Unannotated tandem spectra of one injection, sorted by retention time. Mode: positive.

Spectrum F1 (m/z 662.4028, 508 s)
#MZ;Relative intensity
97.0286;2.4
98.9848;6.1
142.0260;100.0
143.0287;3.2
145.0491;2.7
220.0376;2.2
243.0266;6.3
286.0681;34.6
287.0716;2.8
377.3412;14.4
378.3441;4.0
443.3508;2.0
503.3728;3.8

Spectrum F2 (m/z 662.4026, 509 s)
#MZ;Relative intensity
97.0291;2.9
98.9845;4.1
142.0260;100.0
145.0486;3.1
220.0368;2.3
243.0250;6.3
286.0679;28.1
287.0736;2.5
377.3407;16.8
378.3452;3.8
405.3366;2.1
503.3740;3.9
504.3750;2.3
622.0288;2.0

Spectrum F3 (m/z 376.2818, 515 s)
#MZ;Relative intensity
335.1669;3.8
376.2816;100.0

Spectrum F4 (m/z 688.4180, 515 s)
#MZ;Relative intensity
98.9859;6.1
123.0455;3.6
127.0389;3.7
142.0261;100.0
143.0311;6.2
145.0501;3.0
184.0735;12.7
243.0258;7.3
286.0695;42.7
287.0683;2.8
325.2108;4.5
337.1716;5.8
403.3554;8.5
529.3815;3.6

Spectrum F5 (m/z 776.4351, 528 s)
#MZ;Relative intensity
184.0727;100.0
185.0752;6.2
196.2067;3.9
208.2052;15.9
209.2096;2.7
226.2192;3.7
369.1432;11.8
492.4721;6.8
572.2173;4.0
597.4868;4.6
606.5453;3.0
633.5864;3.3
721.4741;2.9
773.6474;2.6

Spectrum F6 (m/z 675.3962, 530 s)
#MZ;Relative intensity
104.1066;9.3
184.0731;80.2
185.0747;9.5
196.2050;10.5
208.2061;100.0
209.2085;17.5
226.0828;8.5
226.2126;15.3
236.2338;8.0
351.1302;42.4
369.1408;71.5
474.4676;9.6
492.4745;17.3
515.2041;26.3

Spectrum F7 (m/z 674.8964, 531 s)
#MZ;Relative intensity
184.0733;66.6
185.0751;8.4
196.2063;7.7
208.2058;100.0
209.2084;19.0
226.2174;18.9
351.1339;39.0
352.1330;7.8
369.1418;63.1
370.1494;6.5
492.4780;14.4
493.4812;6.7
515.1992;20.6
516.2056;5.6

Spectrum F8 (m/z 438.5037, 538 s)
#MZ;Relative intensity
184.0728;2.9
438.5042;100.0

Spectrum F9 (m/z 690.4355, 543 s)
#MZ;Relative intensity
98.9844;3.2
127.0391;2.3
142.0260;100.0
143.0295;2.8
145.0493;2.3
184.0738;3.0
243.0261;6.9
286.0674;43.3
287.0725;4.2
405.3734;12.4
406.3761;4.7
433.3673;2.3
531.4068;3.3
690.4326;2.2

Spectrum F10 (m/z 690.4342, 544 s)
#MZ;Relative intensity
97.0289;2.3
98.9852;4.8
142.0262;100.0
143.0295;2.7
145.0501;2.4
184.0727;3.3
243.0257;7.1
286.0677;36.1
287.0710;3.4
405.3713;14.0
406.3759;4.7
531.4039;3.3

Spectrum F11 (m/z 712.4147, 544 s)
#MZ;Relative intensity
120.9660;47.2
145.9987;9.8
164.0072;37.3
167.0308;6.3
184.0727;4.2
246.9969;4.6
265.0068;100.0
266.0062;4.9
283.0179;2.9
308.0512;13.8
589.3999;4.2
669.3764;54.0
670.3797;15.2
712.4167;54.4

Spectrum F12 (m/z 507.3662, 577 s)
#MZ;Relative intensity
195.0993;8.1
251.1205;3.8
313.2712;6.4
314.2789;2.5
324.3282;5.7
370.3310;4.2
371.3373;3.5
507.3658;100.0

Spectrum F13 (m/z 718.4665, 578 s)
#MZ;Relative intensity
98.9843;8.7
142.0252;100.0
184.0722;41.8
220.0386;4.2
243.0271;7.0
286.0678;44.8
287.0691;4.7
433.4048;15.6
434.4125;5.9
559.4301;6.6
575.5057;49.0
576.5086;18.7
577.5095;4.5
718.4728;5.2

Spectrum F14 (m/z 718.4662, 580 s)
#MZ;Relative intensity
98.9854;4.1
142.0262;100.0
143.0283;2.5
145.0502;2.9
184.0729;8.8
243.0262;5.7
286.0684;40.3
287.0718;4.6
433.4028;12.7
434.4042;3.5
559.4343;4.5
560.4402;2.5
575.5041;12.3
576.5089;4.7

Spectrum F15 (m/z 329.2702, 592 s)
#MZ;Relative intensity
86.0965;7.2
98.9846;4.4
124.9986;27.1
184.0730;100.0
208.2057;52.6
209.2094;10.7
263.8878;4.2
284.3019;8.0
285.2966;13.8
286.2963;10.9

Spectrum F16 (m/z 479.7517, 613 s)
#MZ;Relative intensity
196.2038;11.4
208.2061;100.0
209.2102;9.5
226.2163;17.4
236.2363;2.8

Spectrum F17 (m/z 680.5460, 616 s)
#MZ;Relative intensity
120.9667;11.0
164.0101;9.6
184.0729;48.0
185.0755;10.0
206.1894;100.0
207.1938;11.2
234.2215;81.5
235.2251;21.6
500.4803;19.3
501.4776;7.7
502.4963;6.7
540.4739;30.5
541.4811;13.4
638.4503;13.9

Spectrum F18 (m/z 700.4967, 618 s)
#MZ;Relative intensity
95.0858;7.7
184.0731;61.2
225.2211;6.1
279.2722;7.4
337.2741;40.7
338.2755;18.7
364.2607;12.4
514.4586;12.0
515.4622;6.7
559.4719;100.0
560.4796;29.3
561.4795;6.2
639.4588;5.7
697.5302;9.4

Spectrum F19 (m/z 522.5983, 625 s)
#MZ;Relative intensity
184.0741;14.7
190.9022;3.9
270.3159;3.4
381.3241;3.1
520.5786;9.6
522.5981;100.0

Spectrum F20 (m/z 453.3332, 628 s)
#MZ;Relative intensity
188.0460;16.5
189.0489;2.9
453.3343;100.0

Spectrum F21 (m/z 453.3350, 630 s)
#MZ;Relative intensity
188.0425;14.8
453.3338;100.0

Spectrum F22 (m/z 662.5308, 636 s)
#MZ;Relative intensity
206.1904;12.8
208.2059;58.8
209.2081;8.4
236.2376;12.1
308.2971;4.7
336.3262;18.3
500.4826;5.1
502.4983;77.6
503.4998;25.2
504.5039;5.7
520.5092;100.0
521.5122;36.2
522.5174;6.8
600.4758;6.3

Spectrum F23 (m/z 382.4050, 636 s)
#MZ;Relative intensity
158.1527;11.8
284.2929;7.5
310.3173;4.9
328.3287;11.1
382.4041;100.0

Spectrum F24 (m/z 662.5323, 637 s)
#MZ;Relative intensity
206.1906;10.4
208.2059;59.6
209.2088;8.3
236.2366;14.3
308.2958;5.3
336.3264;14.6
337.3280;5.5
502.4987;77.8
503.5014;28.5
504.5079;7.1
520.5098;100.0
521.5128;34.3
522.5158;6.1
600.4727;6.7

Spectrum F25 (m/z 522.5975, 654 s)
#MZ;Relative intensity
184.0728;6.0
270.3099;3.0
381.3321;3.8
502.5016;3.1
520.4822;3.1
520.5533;8.2
520.5844;11.2
522.5980;100.0

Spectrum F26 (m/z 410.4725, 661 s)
#MZ;Relative intensity
71.0854;0.6
85.1006;1.0
128.1454;0.6
139.1355;0.7
156.1385;6.3
186.2219;1.2
200.2023;0.7
242.2475;1.6
242.2823;0.8
296.3270;0.5
380.4248;0.6
408.4218;22.4
410.4724;100.0

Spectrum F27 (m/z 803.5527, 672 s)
#MZ;Relative intensity
86.0959;2.0
146.9813;19.1
164.9910;1.8
184.0728;3.4
521.3079;4.9
523.3241;8.5
524.3248;2.1
597.4848;8.5
598.4971;2.8
619.4711;20.2
620.4718;7.6
743.4608;16.2
744.4663;8.1
803.5644;100.0

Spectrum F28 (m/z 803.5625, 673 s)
#MZ;Relative intensity
146.9816;35.6
164.9931;4.2
184.0729;8.3
521.3073;5.2
523.3232;10.5
524.3203;4.0
597.4868;12.2
598.4896;3.6
619.4704;27.3
620.4716;14.3
743.4647;24.4
744.4647;9.7
745.4652;2.5
803.5650;100.0

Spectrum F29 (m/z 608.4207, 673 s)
#MZ;Relative intensity
254.2853;1.7
605.4211;1.8
606.4001;1.7
608.4218;100.0

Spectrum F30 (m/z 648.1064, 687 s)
#MZ;Relative intensity
264.2696;13.9
380.2492;5.2
389.2513;4.4
438.2994;5.2
648.1041;100.0

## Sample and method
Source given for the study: food metagenome
Acquired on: maXis
Study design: Untargeted LC-MS/MS foodomics survey of many different foods (plants, meats, fish, teas, nuts) extracted with ethanol. Each sample is a different food item, so the design is a catalogue of food types rather than an intervention.
Preparation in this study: Global FoodOmics ethanol extraction; C18 reversed-phase UHPLC; Bruker maXis Impact QTOF, positive polarity data-dependent LC-MS/MS.
Extract: ethanol
Setting: food
Method: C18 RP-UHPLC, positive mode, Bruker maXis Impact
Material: wax worm (center piece)
Food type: Worm
Data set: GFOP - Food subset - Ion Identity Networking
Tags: GFOP, Food, FoodOmics, untargeted metabolomics
